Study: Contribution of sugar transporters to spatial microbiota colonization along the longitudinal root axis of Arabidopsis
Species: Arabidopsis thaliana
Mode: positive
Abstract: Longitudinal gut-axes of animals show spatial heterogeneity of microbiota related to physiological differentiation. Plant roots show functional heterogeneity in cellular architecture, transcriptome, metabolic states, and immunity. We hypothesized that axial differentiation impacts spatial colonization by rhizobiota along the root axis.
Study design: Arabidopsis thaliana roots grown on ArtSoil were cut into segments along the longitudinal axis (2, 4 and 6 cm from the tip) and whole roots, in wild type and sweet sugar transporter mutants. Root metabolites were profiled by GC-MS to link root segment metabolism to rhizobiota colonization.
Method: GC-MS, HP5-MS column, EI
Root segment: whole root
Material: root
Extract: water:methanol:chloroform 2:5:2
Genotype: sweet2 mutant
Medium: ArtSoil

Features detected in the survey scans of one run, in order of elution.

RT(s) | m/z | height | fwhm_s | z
478 | 117.0 | 1.3e4 | 1 | -
478 | 191.0 | 2.2e3 | 2 | -
479 | 156.0 | 8.0e3 | 2 | 1
479 | 71.1 | 8.2e3 | 2 | -
479 | 70.0 | 4.2e3 | 2 | -
479 | 85.1 | 4.8e3 | 2 | -
479 | 128.0 | 3.7e3 | 2 | -
479 | 86.0 | 3.0e3 | 2 | -
479 | 100.0 | 1.2e4 | 2 | -
479 | 246.1 | 4.2e3 | 2 | 1
479 | 101.0 | 3.2e3 | 2 | -
479 | 142.1 | 2.2e3 | 2 | -
480 | 129.0 | 3.0e3 | 2 | -
482 | 169.0 | 1.4e4 | 2 | -
482 | 193.1 | 6.0e3 | 1 | 1
482 | 170.0 | 3.4e3 | 1 | -
482 | 87.0 | 2.9e3 | 2 | -
483 | 133.0 | 7.3e3 | 2 | -
483 | 105.0 | 3.8e3 | 2 | -
485 | 169.0 | 1.5e4 | 1 | 1
485 | 98.0 | 2.2e3 | 2 | -
485 | 97.0 | 2.4e3 | 2 | -
485 | 227.1 | 4.6e3 | 2 | 1
485 | 217.0 | 2.2e3 | 1 | 1
489 | 379.1 | 2.2e3 | 1 | 1
489 | 180.0 | 4.6e3 | 1 | 1
489 | 209.0 | 2.1e3 | 2 | -
490 | 207.0 | 1.2e4 | 2 | -
490 | 265.0 | 1.1e4 | 2 | 1
490 | 248.9 | 6.0e3 | 2 | 1
490 | 208.0 | 3.4e3 | 1 | -
490 | 251.0 | 2.6e3 | 1 | 1
491 | 150.0 | 2.4e3 | 4 | -
491 | 74.0 | 1.0e4 | 3 | -
491 | 87.0 | 8.5e3 | 2 | -
491 | 115.0 | 3.2e3 | 2 | -
491 | 114.0 | 2.9e3 | 2 | -
491 | 155.0 | 2.8e3 | 2 | -
491 | 146.1 | 1.4e4 | 2 | -
491 | 186.1 | 6.3e3 | 2 | 1
